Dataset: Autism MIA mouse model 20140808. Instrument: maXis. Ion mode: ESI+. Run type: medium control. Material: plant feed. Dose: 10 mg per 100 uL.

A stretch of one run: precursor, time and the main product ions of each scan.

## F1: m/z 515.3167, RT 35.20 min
|Mass|Rel. Int.|
|:-:|:-:|
|515.319|100|
|513.268|27|
|511.787|27|
|458.310|24|
|368.222|28|
|351.170|25|
|279.228|24|
|278.185|27|
|242.096|25|
|176.930|25|
|155.065|25|
|155.033|30|
|136.069|47|
|104.110|25|

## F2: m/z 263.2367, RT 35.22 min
|Mass|Rel. Int.|
|:-:|:-:|
|263.239|100|
|261.134|42|
|242.138|93|
|239.051|40|
|235.134|35|
|180.012|34|
|179.175|33|
|165.079|38|
|149.132|42|
|149.025|43|
|141.898|33|
|129.031|41|
|98.977|36|
|93.067|33|

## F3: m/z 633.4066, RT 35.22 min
|Mass|Rel. Int.|
|:-:|:-:|
|630.375|13|
|589.851|12|
|473.316|11|
|456.310|13|
|365.136|26|
|341.205|20|
|340.196|23|
|339.190|100|
|337.207|27|
|327.303|11|
|317.316|12|
|317.214|24|
|284.182|13|
|120.971|11|

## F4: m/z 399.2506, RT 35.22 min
|Mass|Rel. Int.|
|:-:|:-:|
|399.248|65|
|397.321|37|
|370.198|33|
|357.166|35|
|355.214|56|
|351.176|43|
|343.032|34|
|329.184|33|
|299.162|100|
|283.133|33|
|254.905|40|
|184.071|33|
|155.124|33|
|129.070|35|

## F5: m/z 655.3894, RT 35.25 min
|Mass|Rel. Int.|
|:-:|:-:|
|655.392|12|
|653.471|9|
|393.314|6|
|366.140|17|
|365.135|100|
|339.186|9|
|330.405|7|
|323.153|7|
|317.205|17|
|294.207|7|
|260.249|7|
|258.903|8|
|198.088|7|
|192.140|7|

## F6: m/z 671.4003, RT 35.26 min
|Mass|Rel. Int.|
|:-:|:-:|
|655.046|18|
|535.323|16|
|411.305|19|
|377.186|16|
|370.271|17|
|365.136|100|
|353.208|16|
|341.207|23|
|339.188|53|
|309.192|16|
|269.108|19|
|212.993|19|
|173.119|17|
|167.117|18|

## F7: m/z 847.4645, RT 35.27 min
|Mass|Rel. Int.|
|:-:|:-:|
|847.465|100|
|659.360|30|
|633.421|23|
|586.802|23|
|529.307|20|
|474.282|27|
|422.816|22|
|420.406|24|
|365.132|25|
|343.232|20|
|333.253|20|
|189.131|21|
|187.033|20|
|184.074|43|

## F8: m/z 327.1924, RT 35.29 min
|Mass|Rel. Int.|
|:-:|:-:|
|327.196|100|
|325.291|16|
|325.244|17|
|323.200|18|
|309.216|13|
|307.268|15|
|295.234|12|
|277.254|14|
|233.186|13|
|169.123|14|
|166.082|16|
|165.130|14|
|147.115|19|
|65.941|15|

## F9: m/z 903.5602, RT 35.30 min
|Mass|Rel. Int.|
|:-:|:-:|
|903.560|100|
|901.559|15|
|770.646|14|
|754.941|14|
|634.778|13|
|582.234|16|
|562.563|13|
|457.156|13|
|405.260|14|
|283.100|16|
|283.020|42|
|219.168|16|
|198.130|13|
|184.073|13|

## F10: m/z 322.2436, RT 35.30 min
|Mass|Rel. Int.|
|:-:|:-:|
|322.241|100|
|320.242|96|
|320.219|85|
|307.142|71|
|303.237|79|
|293.198|94|
|271.882|77|
|262.229|92|
|213.133|69|
|212.155|77|
|197.943|86|
|189.166|67|
|179.002|75|
|173.012|67|

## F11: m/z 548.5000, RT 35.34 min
|Mass|Rel. Int.|
|:-:|:-:|
|548.504|67|
|542.220|37|
|489.321|36|
|439.233|41|
|400.737|44|
|397.291|52|
|343.221|35|
|270.275|100|
|242.120|41|
|212.147|35|
|186.090|49|
|152.056|53|
|145.093|43|
|91.057|39|

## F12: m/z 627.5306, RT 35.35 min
|Mass|Rel. Int.|
|:-:|:-:|
|625.452|22|
|609.228|14|
|499.319|15|
|483.264|12|
|453.164|19|
|377.184|12|
|373.189|21|
|365.135|100|
|328.939|12|
|280.246|16|
|233.110|13|
|204.153|13|
|149.129|15|
|106.071|12|

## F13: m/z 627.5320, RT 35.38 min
|Mass|Rel. Int.|
|:-:|:-:|
|625.332|10|
|413.308|10|
|366.136|19|
|365.134|100|
|362.997|10|
|338.165|11|
|317.209|13|
|261.103|11|
|244.136|10|
|202.120|9|
|198.041|11|
|195.143|11|
|119.086|10|
|103.053|11|

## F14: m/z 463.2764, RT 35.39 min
|Mass|Rel. Int.|
|:-:|:-:|
|463.279|100|
|445.184|12|
|427.231|11|
|425.350|11|
|422.860|13|
|401.146|11|
|393.227|11|
|365.137|55|
|343.231|11|
|302.223|12|
|277.178|13|
|265.116|11|
|137.060|11|
|119.091|13|

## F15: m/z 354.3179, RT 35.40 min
|Mass|Rel. Int.|
|:-:|:-:|
|354.317|40|
|341.737|38|
|339.288|30|
|339.205|35|
|338.868|46|
|333.311|46|
|331.305|100|
|331.272|34|
|320.217|33|
|319.225|56|
|313.177|33|
|289.179|64|
|107.055|30|
|97.102|30|

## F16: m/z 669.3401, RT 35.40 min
|Mass|Rel. Int.|
|:-:|:-:|
|593.842|14|
|411.304|12|
|391.757|11|
|372.225|12|
|371.218|18|
|367.138|21|
|366.140|37|
|365.137|100|
|353.211|12|
|327.194|19|
|277.850|15|
|214.173|15|
|184.074|18|
|151.098|12|

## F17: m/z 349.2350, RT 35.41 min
|Mass|Rel. Int.|
|:-:|:-:|
|349.233|100|
|347.200|9|
|338.132|8|
|333.253|8|
|331.186|9|
|328.218|8|
|289.247|9|
|285.998|8|
|278.186|8|
|251.203|8|
|233.192|8|
|161.094|15|
|143.081|11|
|107.050|9|

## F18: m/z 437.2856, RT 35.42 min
|Mass|Rel. Int.|
|:-:|:-:|
|437.289|100|
|435.763|63|
|435.271|51|
|387.211|51|
|373.239|51|
|365.126|50|
|358.147|52|
|339.289|90|
|277.194|73|
|216.093|64|
|191.182|55|
|185.004|53|
|175.148|50|
|148.993|58|

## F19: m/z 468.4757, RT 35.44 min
|Mass|Rel. Int.|
|:-:|:-:|
|468.475|100|
|466.787|11|
|466.283|27|
|465.285|26|
|322.160|12|
|277.224|12|
|277.177|19|
|269.246|27|
|263.119|11|
|254.284|17|
|242.216|12|
|241.222|23|
|226.253|18|
|109.104|14|

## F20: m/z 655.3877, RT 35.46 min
|Mass|Rel. Int.|
|:-:|:-:|
|655.388|11|
|515.284|6|
|436.228|6|
|369.188|5|
|366.140|19|
|365.135|100|
|339.188|15|
|328.758|6|
|320.232|5|
|317.212|7|
|298.796|7|
|280.106|5|
|243.099|7|
|230.071|5|

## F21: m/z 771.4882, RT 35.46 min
|Mass|Rel. Int.|
|:-:|:-:|
|771.479|100|
|767.871|25|
|546.782|28|
|464.281|25|
|420.242|23|
|344.227|23|
|317.208|28|
|305.937|25|
|302.199|23|
|294.213|25|
|272.712|29|
|251.289|23|
|223.152|23|
|203.165|24|

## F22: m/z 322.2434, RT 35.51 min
|Mass|Rel. Int.|
|:-:|:-:|
|322.244|85|
|320.225|100|
|319.218|43|
|303.255|52|
|303.223|61|
|293.099|43|
|292.184|67|
|289.210|49|
|263.244|60|
|176.102|62|
|169.071|40|
|159.078|46|
|105.076|50|
|98.983|43|

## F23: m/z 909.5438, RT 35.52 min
|Mass|Rel. Int.|
|:-:|:-:|
|909.535|63|
|629.552|27|
|511.341|25|
|466.282|38|
|465.282|69|
|366.164|31|
|322.181|29|
|292.102|27|
|285.037|46|
|283.017|100|
|280.999|32|
|242.160|32|
|235.204|25|
|135.081|27|

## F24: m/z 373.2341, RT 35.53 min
|Mass|Rel. Int.|
|:-:|:-:|
|373.235|100|
|371.332|6|
|371.220|7|
|371.161|5|
|369.192|6|
|353.215|6|
|339.186|6|
|336.288|5|
|333.242|7|
|331.136|6|
|306.898|6|
|265.246|5|
|235.170|7|
|151.147|9|

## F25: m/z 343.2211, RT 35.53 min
|Mass|Rel. Int.|
|:-:|:-:|
|343.222|100|
|341.274|12|
|341.205|52|
|299.154|12|
|223.211|12|
|209.116|12|
|190.121|11|
|174.094|21|
|165.079|10|
|163.125|12|
|163.078|37|
|157.187|11|
|153.090|11|
|95.094|12|

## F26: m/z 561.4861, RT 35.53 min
|Mass|Rel. Int.|
|:-:|:-:|
|561.486|100|
|558.865|14|
|463.369|14|
|420.769|12|
|334.274|12|
|291.114|12|
|290.262|14|
|263.201|14|
|241.196|12|
|193.200|12|
|186.875|12|
|176.071|12|
|173.135|12|
|145.105|13|

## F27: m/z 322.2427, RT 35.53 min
|Mass|Rel. Int.|
|:-:|:-:|
|322.243|100|
|320.232|34|
|319.225|16|
|304.241|23|
|303.235|17|
|300.148|18|
|298.108|21|
|281.170|49|
|277.224|19|
|277.181|23|
|228.096|22|
|203.769|15|
|194.036|21|
|176.108|30|

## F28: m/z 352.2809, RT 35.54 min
|Mass|Rel. Int.|
|:-:|:-:|
|352.284|100|
|341.248|32|
|337.200|35|
|331.307|51|
|327.177|29|
|319.222|50|
|313.290|35|
|259.208|41|
|241.193|26|
|175.149|61|
|172.001|25|
|151.110|27|
|147.004|27|
|109.099|41|

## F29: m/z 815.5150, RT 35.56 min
|Mass|Rel. Int.|
|:-:|:-:|
|815.506|74|
|813.677|43|
|596.812|14|
|483.207|13|
|466.279|14|
|401.294|14|
|385.729|14|
|347.211|15|
|316.187|13|
|293.201|13|
|185.074|18|
|184.074|100|
|182.886|13|
|156.896|13|

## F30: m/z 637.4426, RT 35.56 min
|Mass|Rel. Int.|
|:-:|:-:|
|635.446|14|
|428.235|13|
|362.235|14|
|344.232|19|
|343.222|100|
|341.206|20|
|340.196|28|
|339.190|73|
|338.208|18|
|337.200|28|
|319.195|15|
|318.217|14|
|317.205|27|
|184.074|47|

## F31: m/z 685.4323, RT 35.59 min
|Mass|Rel. Int.|
|:-:|:-:|
|685.438|100|
|683.440|24|
|457.386|23|
|425.330|23|
|373.200|22|
|343.226|25|
|339.195|22|
|311.799|22|
|302.856|25|
|293.249|21|
|289.687|22|
|186.128|28|
|153.105|24|
|147.990|21|

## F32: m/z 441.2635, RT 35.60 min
|Mass|Rel. Int.|
|:-:|:-:|
|441.263|100|
|439.344|8|
|396.210|8|
|374.238|9|
|373.231|17|
|364.275|12|
|353.364|7|
|348.020|8|
|321.218|7|
|317.213|7|
|303.687|7|
|275.155|7|
|214.138|7|
|45.993|8|

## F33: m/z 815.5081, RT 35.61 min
|Mass|Rel. Int.|
|:-:|:-:|
|815.511|100|
|813.682|29|
|776.515|10|
|669.886|10|
|577.879|10|
|517.412|9|
|465.340|9|
|465.285|18|
|373.254|18|
|186.081|9|
|184.073|99|
|145.110|10|
|95.862|10|
|89.999|9|

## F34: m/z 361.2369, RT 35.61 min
|Mass|Rel. Int.|
|:-:|:-:|
|361.235|100|
|345.202|37|
|335.198|38|
|305.209|38|
|304.232|37|
|295.169|53|
|294.753|40|
|294.722|40|
|282.107|38|
|177.083|44|
|161.071|46|
|149.129|43|
|133.095|47|
|97.100|54|

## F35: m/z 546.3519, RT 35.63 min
|Mass|Rel. Int.|
|:-:|:-:|
|546.354|99|
|544.352|45|
|499.225|43|
|493.240|41|
|487.275|60|
|353.084|47|
|343.231|55|
|337.207|46|
|307.263|66|
|270.282|62|
|248.095|40|
|244.136|43|
|184.077|40|
|146.984|100|

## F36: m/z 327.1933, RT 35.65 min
|Mass|Rel. Int.|
|:-:|:-:|
|327.194|100|
|325.225|17|
|310.238|14|
|305.847|16|
|290.181|17|
|281.212|16|
|281.164|27|
|233.092|13|
|219.153|15|
|175.019|16|
|152.065|14|
|141.089|21|
|105.070|13|
|93.973|14|

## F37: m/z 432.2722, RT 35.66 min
|Mass|Rel. Int.|
|:-:|:-:|
|432.270|100|
|430.316|29|
|430.283|31|
|428.169|26|
|397.307|28|
|395.268|26|
|362.739|29|
|335.129|28|
|302.164|32|
|215.030|26|
|203.122|27|
|165.990|28|
|148.062|26|
|130.163|27|

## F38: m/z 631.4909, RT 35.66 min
|Mass|Rel. Int.|
|:-:|:-:|
|631.497|100|
|589.300|40|
|562.377|37|
|456.782|40|
|350.246|38|
|337.202|89|
|327.190|81|
|323.218|36|
|317.212|56|
|247.823|36|
|226.968|37|
|174.134|37|
|153.085|41|
|135.119|61|

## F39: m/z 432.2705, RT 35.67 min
|Mass|Rel. Int.|
|:-:|:-:|
|432.271|100|
|413.817|35|
|397.871|31|
|389.187|41|
|387.196|30|
|363.206|38|
|358.242|30|
|335.242|29|
|333.173|31|
|300.166|36|
|264.268|40|
|184.074|30|
|145.093|30|
|131.084|32|

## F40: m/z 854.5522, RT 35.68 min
|Mass|Rel. Int.|
|:-:|:-:|
|854.554|100|
|852.486|35|
|788.985|32|
|675.416|76|
|671.490|61|
|531.395|32|
|488.286|33|
|425.342|37|
|378.227|34|
|360.882|35|
|276.106|36|
|184.091|41|
|146.984|61|
|111.095|42|

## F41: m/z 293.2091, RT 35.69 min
|Mass|Rel. Int.|
|:-:|:-:|
|293.208|100|
|291.190|19|
|277.213|13|
|216.178|9|
|209.087|7|
|207.167|8|
|200.976|8|
|196.984|8|
|161.132|8|
|161.058|6|
|151.115|7|
|148.116|8|
|98.880|9|
|74.877|7|

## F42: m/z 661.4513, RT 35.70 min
|Mass|Rel. Int.|
|:-:|:-:|
|661.453|100|
|659.510|21|
|659.412|21|
|367.230|18|
|365.236|15|
|365.135|24|
|344.222|21|
|343.223|25|
|315.197|24|
|252.160|15|
|241.084|16|
|229.158|16|
|184.074|34|
|175.014|16|

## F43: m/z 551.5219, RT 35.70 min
|Mass|Rel. Int.|
|:-:|:-:|
|551.520|38|
|549.351|35|
|518.861|41|
|474.857|42|
|452.241|33|
|391.230|35|
|307.262|100|
|288.289|73|
|270.276|70|
|165.133|33|
|142.945|37|
|123.120|45|
|107.087|37|
|102.092|41|

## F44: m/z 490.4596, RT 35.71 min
|Mass|Rel. Int.|
|:-:|:-:|
|490.458|52|
|488.341|93|
|469.360|35|
|459.425|34|
|445.402|34|
|425.186|33|
|413.340|34|
|403.372|34|
|350.275|36|
|315.193|34|
|289.934|43|
|216.927|37|
|137.059|100|
|135.081|34|

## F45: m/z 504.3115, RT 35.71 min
|Mass|Rel. Int.|
|:-:|:-:|
|504.308|36|
|502.458|100|
|463.279|27|
|458.262|32|
|356.658|27|
|194.083|27|
|190.152|27|
|184.074|26|
|177.089|40|
|163.075|40|
|159.088|28|
|138.062|26|
|133.038|30|
|125.054|26|

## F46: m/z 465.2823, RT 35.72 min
|Mass|Rel. Int.|
|:-:|:-:|
|465.283|100|
|463.772|19|
|463.350|18|
|463.302|15|
|463.265|30|
|449.259|15|
|428.177|16|
|322.889|18|
|298.981|20|
|196.953|19|
|184.079|15|
|159.091|19|
|139.060|16|
|121.101|17|

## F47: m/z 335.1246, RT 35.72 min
|Mass|Rel. Int.|
|:-:|:-:|
|335.129|100|
|333.236|32|
|333.200|45|
|332.334|22|
|305.201|23|
|300.179|28|
|297.309|33|
|238.058|21|
|235.128|28|
|207.104|24|
|207.061|27|
|185.050|22|
|171.113|30|
|107.083|23|

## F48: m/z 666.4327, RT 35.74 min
|Mass|Rel. Int.|
|:-:|:-:|
|666.434|45|
|664.440|10|
|663.595|6|
|663.475|7|
|663.433|12|
|662.444|6|
|513.854|6|
|496.269|6|
|478.314|6|
|395.279|7|
|343.220|8|
|330.181|6|
|315.192|21|
|184.074|100|

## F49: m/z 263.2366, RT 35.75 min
|Mass|Rel. Int.|
|:-:|:-:|
|261.131|100|
|240.187|33|
|237.013|35|
|217.188|31|
|217.071|43|
|191.183|48|
|177.083|44|
|165.164|31|
|156.811|27|
|149.139|44|
|144.003|45|
|137.095|42|
|135.125|43|
|123.111|29|

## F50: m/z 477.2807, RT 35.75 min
|Mass|Rel. Int.|
|:-:|:-:|
|477.279|100|
|475.398|27|
|475.323|42|
|475.161|26|
|445.410|26|
|431.360|30|
|390.168|28|
|388.947|28|
|343.217|38|
|341.862|30|
|314.742|27|
|297.697|26|
|260.104|26|
|188.112|29|

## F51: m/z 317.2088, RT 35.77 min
|Mass|Rel. Int.|
|:-:|:-:|
|317.209|69|
|315.234|25|
|315.193|100|
|315.158|11|
|298.253|16|
|281.983|12|
|232.154|19|
|220.167|15|
|219.183|13|
|218.124|16|
|187.139|11|
|161.089|13|
|105.002|16|
|98.063|13|

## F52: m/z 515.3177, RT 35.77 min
|Mass|Rel. Int.|
|:-:|:-:|
|515.318|100|
|513.502|11|
|513.352|16|
|513.295|11|
|512.495|11|
|454.311|10|
|450.830|12|
|444.207|10|
|343.228|10|
|323.171|9|
|315.190|18|
|269.248|10|
|246.185|11|
|242.235|10|

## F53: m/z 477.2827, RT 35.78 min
|Mass|Rel. Int.|
|:-:|:-:|
|477.284|100|
|475.410|34|
|475.322|53|
|475.278|38|
|475.168|43|
|441.277|29|
|401.150|26|
|375.163|27|
|343.221|57|
|326.142|26|
|313.276|26|
|236.102|26|
|184.101|26|
|153.004|28|

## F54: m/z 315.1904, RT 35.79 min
|Mass|Rel. Int.|
|:-:|:-:|
|315.190|100|
|309.174|12|
|295.228|11|
|274.703|11|
|265.165|12|
|257.187|15|
|235.207|12|
|219.068|11|
|212.109|12|
|186.126|11|
|173.151|15|
|149.025|12|
|131.079|11|
|114.847|11|

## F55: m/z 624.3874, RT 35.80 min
|Mass|Rel. Int.|
|:-:|:-:|
|624.388|47|
|622.416|34|
|483.362|100|
|468.426|33|
|357.138|43|
|327.206|34|
|322.251|37|
|315.198|33|
|303.216|30|
|277.211|30|
|253.089|32|
|145.103|40|
|113.135|33|
|109.106|30|

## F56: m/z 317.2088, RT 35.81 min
|Mass|Rel. Int.|
|:-:|:-:|
|317.207|80|
|315.192|100|
|277.164|19|
|272.177|18|
|258.059|19|
|248.948|19|
|219.133|17|
|205.063|19|
|189.161|17|
|175.151|18|
|147.077|14|
|137.029|18|
|123.041|15|
|119.086|20|

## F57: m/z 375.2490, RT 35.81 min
|Mass|Rel. Int.|
|:-:|:-:|
|375.250|100|
|373.273|22|
|373.236|77|
|359.824|17|
|355.281|21|
|296.891|20|
|245.060|17|
|227.196|20|
|221.077|17|
|186.142|20|
|185.090|20|
|181.099|17|
|164.921|17|
|159.121|26|

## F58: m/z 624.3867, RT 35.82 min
|Mass|Rel. Int.|
|:-:|:-:|
|624.385|31|
|610.397|28|
|495.460|23|
|485.365|27|
|483.366|100|
|338.871|29|
|319.215|26|
|279.178|25|
|278.902|29|
|213.964|23|
|202.131|32|
|185.134|23|
|184.067|46|
|171.100|27|

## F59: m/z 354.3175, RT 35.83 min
|Mass|Rel. Int.|
|:-:|:-:|
|354.317|59|
|352.214|44|
|333.209|27|
|331.307|100|
|326.253|33|
|319.197|27|
|317.252|28|
|313.289|44|
|284.091|34|
|283.264|26|
|171.074|27|
|143.086|28|
|136.929|25|
|129.074|31|

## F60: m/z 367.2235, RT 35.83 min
|Mass|Rel. Int.|
|:-:|:-:|
|367.228|100|
|365.208|46|
|365.134|85|
|354.146|31|
|315.152|28|
|311.280|34|
|299.219|37|
|292.122|32|
|279.228|27|
|200.159|30|
|171.027|27|
|155.087|29|
|153.001|30|
|136.934|36|

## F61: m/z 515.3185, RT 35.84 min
|Mass|Rel. Int.|
|:-:|:-:|
|515.318|100|
|513.296|9|
|499.208|4|
|474.295|4|
|467.501|4|
|445.155|3|
|393.752|3|
|322.178|4|
|319.193|4|
|247.054|3|
|195.151|4|
|176.039|4|
|145.093|4|
|141.099|4|

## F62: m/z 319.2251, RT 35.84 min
|Mass|Rel. Int.|
|:-:|:-:|
|319.224|100|
|317.209|26|
|303.231|7|
|285.219|6|
|284.192|4|
|283.733|6|
|277.141|5|
|274.163|5|
|271.086|4|
|269.115|5|
|185.161|4|
|161.127|5|
|147.125|6|
|109.102|5|

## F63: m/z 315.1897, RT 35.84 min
|Mass|Rel. Int.|
|:-:|:-:|
|315.188|100|
|313.315|20|
|313.277|19|
|313.196|25|
|311.017|22|
|309.174|20|
|287.184|25|
|280.253|23|
|212.216|20|
|197.113|21|
|173.083|27|
|165.023|26|
|139.107|20|
|137.097|21|

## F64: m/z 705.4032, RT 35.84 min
|Mass|Rel. Int.|
|:-:|:-:|
|705.400|100|
|703.413|13|
|642.594|10|
|600.350|12|
|556.334|10|
|543.347|19|
|530.310|11|
|511.418|11|
|440.254|10|
|385.191|10|
|361.218|11|
|355.223|15|
|336.233|11|
|191.130|11|

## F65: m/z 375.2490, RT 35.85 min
|Mass|Rel. Int.|
|:-:|:-:|
|375.246|100|
|373.233|35|
|360.206|18|
|356.291|17|
|355.304|15|
|352.233|21|
|308.961|19|
|306.188|15|
|229.194|16|
|221.057|20|
|202.120|19|
|192.099|26|
|184.069|22|
|170.108|21|

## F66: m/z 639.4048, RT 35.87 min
|Mass|Rel. Int.|
|:-:|:-:|
|639.412|75|
|636.420|28|
|635.424|19|
|549.082|16|
|509.356|19|
|397.891|17|
|385.237|18|
|367.227|27|
|344.226|17|
|343.217|31|
|341.205|100|
|274.146|18|
|207.099|17|
|199.142|18|

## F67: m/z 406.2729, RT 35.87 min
|Mass|Rel. Int.|
|:-:|:-:|
|406.270|100|
|370.239|53|
|341.160|66|
|340.202|64|
|323.138|52|
|313.166|61|
|311.691|58|
|264.263|90|
|241.157|60|
|230.156|66|
|221.083|55|
|184.073|57|
|183.121|51|
|137.095|51|

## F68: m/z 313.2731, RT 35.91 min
|Mass|Rel. Int.|
|:-:|:-:|
|313.276|91|
|311.216|100|
|284.148|78|
|279.238|84|
|268.260|93|
|251.235|84|
|241.094|93|
|229.053|80|
|221.186|80|
|186.128|87|
|175.040|82|
|173.057|80|
|164.153|84|
|158.006|89|

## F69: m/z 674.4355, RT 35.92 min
|Mass|Rel. Int.|
|:-:|:-:|
|674.442|58|
|672.636|33|
|672.571|21|
|672.396|32|
|525.771|18|
|518.857|19|
|517.236|18|
|439.211|20|
|302.185|18|
|236.169|22|
|227.091|18|
|185.075|18|
|184.074|100|
|138.096|17|

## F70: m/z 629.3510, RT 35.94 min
|Mass|Rel. Int.|
|:-:|:-:|
|629.354|100|
|627.528|66|
|626.413|38|
|477.810|40|
|441.240|40|
|365.244|40|
|359.225|37|
|343.183|36|
|337.240|51|
|333.198|49|
|278.936|51|
|250.740|46|
|246.188|38|
|185.074|36|

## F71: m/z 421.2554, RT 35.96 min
|Mass|Rel. Int.|
|:-:|:-:|
|421.255|100|
|419.751|11|
|419.260|16|
|419.183|9|
|367.177|9|
|361.237|22|
|319.228|10|
|319.197|15|
|261.219|9|
|239.118|9|
|188.068|9|
|179.180|10|
|165.020|9|
|77.075|14|

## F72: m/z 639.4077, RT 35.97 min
|Mass|Rel. Int.|
|:-:|:-:|
|639.407|100|
|637.484|18|
|636.433|17|
|598.870|18|
|554.403|19|
|374.266|18|
|345.117|18|
|341.206|34|
|339.187|18|
|317.231|18|
|273.139|19|
|258.100|18|
|244.158|27|
|197.778|20|

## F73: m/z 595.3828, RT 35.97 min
|Mass|Rel. Int.|
|:-:|:-:|
|595.384|100|
|593.406|50|
|579.037|22|
|576.400|37|
|576.382|25|
|547.214|27|
|474.442|26|
|413.340|24|
|337.237|24|
|236.147|22|
|217.153|24|
|188.095|29|
|157.097|25|
|153.095|34|

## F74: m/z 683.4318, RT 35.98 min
|Mass|Rel. Int.|
|:-:|:-:|
|683.434|100|
|681.510|8|
|673.422|9|
|614.788|10|
|458.855|9|
|389.214|10|
|360.320|13|
|359.316|10|
|341.211|9|
|289.866|9|
|283.826|11|
|267.307|9|
|125.005|8|
|103.079|8|

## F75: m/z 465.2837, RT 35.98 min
|Mass|Rel. Int.|
|:-:|:-:|
|465.283|100|
|463.778|34|
|463.303|47|
|463.227|25|
|421.275|28|
|382.222|26|
|288.203|28|
|260.076|27|
|214.121|27|
|199.131|24|
|191.105|23|
|154.093|36|
|144.089|23|
|136.932|29|

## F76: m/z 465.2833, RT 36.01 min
|Mass|Rel. Int.|
|:-:|:-:|
|465.283|97|
|463.282|100|
|415.194|30|
|376.215|31|
|359.217|29|
|344.242|35|
|307.718|25|
|301.711|24|
|298.985|24|
|288.095|31|
|283.120|29|
|245.144|25|
|228.995|26|
|151.113|28|

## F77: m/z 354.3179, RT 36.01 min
|Mass|Rel. Int.|
|:-:|:-:|
|354.319|55|
|352.242|27|
|349.307|36|
|335.246|29|
|331.304|100|
|314.299|29|
|313.289|49|
|213.040|31|
|198.130|29|
|163.109|38|
|141.115|31|
|117.083|28|
|95.094|31|
|93.061|29|

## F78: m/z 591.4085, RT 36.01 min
|Mass|Rel. Int.|
|:-:|:-:|
|591.407|100|
|589.418|44|
|589.390|27|
|575.434|20|
|575.362|19|
|425.187|22|
|336.755|21|
|322.873|25|
|295.160|22|
|269.121|23|
|266.137|26|
|222.116|19|
|220.085|19|
|207.142|19|

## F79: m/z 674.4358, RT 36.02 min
|Mass|Rel. Int.|
|:-:|:-:|
|672.633|29|
|655.255|22|
|575.358|26|
|539.666|22|
|477.293|23|
|381.235|22|
|350.171|22|
|339.186|28|
|330.253|27|
|317.214|25|
|235.145|26|
|201.095|24|
|184.072|100|
|103.075|25|

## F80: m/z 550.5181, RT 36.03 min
|Mass|Rel. Int.|
|:-:|:-:|
|550.520|100|
|548.330|43|
|537.497|29|
|439.082|29|
|325.248|30|
|276.129|30|
|274.182|33|
|270.280|43|
|255.080|27|
|252.153|27|
|194.963|27|
|180.094|27|
|142.940|27|
|101.058|27|

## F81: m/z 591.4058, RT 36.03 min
|Mass|Rel. Int.|
|:-:|:-:|
|591.412|100|
|589.368|65|
|588.388|47|
|587.823|56|
|567.328|59|
|428.124|56|
|426.245|57|
|345.113|58|
|319.229|62|
|311.208|54|
|279.211|46|
|273.228|45|
|271.069|51|
|211.142|52|

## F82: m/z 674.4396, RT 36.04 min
|Mass|Rel. Int.|
|:-:|:-:|
|674.434|100|
|672.452|33|
|604.397|32|
|512.313|30|
|465.332|30|
|454.099|32|
|395.237|30|
|352.076|30|
|351.278|31|
|255.055|31|
|203.128|64|
|198.052|39|
|184.074|70|
|123.120|33|

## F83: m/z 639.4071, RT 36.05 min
|Mass|Rel. Int.|
|:-:|:-:|
|639.404|100|
|637.496|13|
|637.421|14|
|636.444|11|
|580.224|12|
|460.774|12|
|407.766|15|
|343.276|10|
|342.211|11|
|341.204|12|
|306.205|11|
|294.216|11|
|189.161|12|
|184.088|11|

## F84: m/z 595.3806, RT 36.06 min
|Mass|Rel. Int.|
|:-:|:-:|
|595.381|100|
|592.420|16|
|592.360|15|
|584.895|15|
|535.788|15|
|515.305|19|
|431.315|19|
|358.373|17|
|345.246|18|
|323.261|16|
|267.177|21|
|259.210|16|
|164.967|16|
|128.075|16|

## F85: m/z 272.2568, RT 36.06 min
|Mass|Rel. Int.|
|:-:|:-:|
|272.259|100|
|270.179|34|
|247.920|34|
|244.271|40|
|227.937|40|
|223.937|41|
|191.141|39|
|179.108|30|
|171.121|41|
|141.129|39|
|139.962|32|
|109.097|34|
|106.991|34|
|78.031|43|

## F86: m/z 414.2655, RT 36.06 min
|Mass|Rel. Int.|
|:-:|:-:|
|414.265|66|
|411.235|44|
|398.875|43|
|397.256|52|
|396.255|100|
|368.877|57|
|344.234|44|
|336.233|45|
|324.146|44|
|254.836|47|
|228.220|51|
|227.139|44|
|213.040|51|
|177.160|49|

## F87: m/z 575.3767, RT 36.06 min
|Mass|Rel. Int.|
|:-:|:-:|
|575.377|100|
|573.364|29|
|533.139|27|
|515.311|27|
|513.219|27|
|467.944|39|
|461.316|29|
|431.299|26|
|375.203|25|
|371.220|27|
|302.285|26|
|299.191|25|
|166.054|24|
|163.071|24|

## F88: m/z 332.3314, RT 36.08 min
|Mass|Rel. Int.|
|:-:|:-:|
|332.329|100|
|330.734|20|
|330.217|19|
|314.279|19|
|313.272|37|
|240.276|46|
|223.066|24|
|219.136|23|
|173.135|20|
|157.098|19|
|140.049|28|
|139.142|24|
|115.851|19|
|69.057|19|

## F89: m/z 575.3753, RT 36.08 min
|Mass|Rel. Int.|
|:-:|:-:|
|575.377|100|
|560.753|12|
|540.341|13|
|529.819|17|
|455.924|20|
|420.765|18|
|389.214|17|
|368.314|17|
|270.276|14|
|227.211|15|
|203.026|15|
|184.072|28|
|166.051|24|
|159.078|12|

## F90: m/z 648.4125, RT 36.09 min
|Mass|Rel. Int.|
|:-:|:-:|
|648.412|61|
|644.360|25|
|538.309|41|
|515.317|33|
|300.897|24|
|235.134|24|
|217.162|27|
|214.147|25|
|198.971|22|
|190.122|25|
|184.074|100|
|175.143|24|
|121.892|25|
|111.116|24|

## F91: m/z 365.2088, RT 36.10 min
|Mass|Rel. Int.|
|:-:|:-:|
|365.205|100|
|363.250|25|
|349.279|21|
|324.331|22|
|321.229|20|
|279.227|23|
|274.258|20|
|261.212|20|
|247.244|28|
|175.072|20|
|158.963|22|
|133.102|19|
|107.081|22|
|106.059|19|
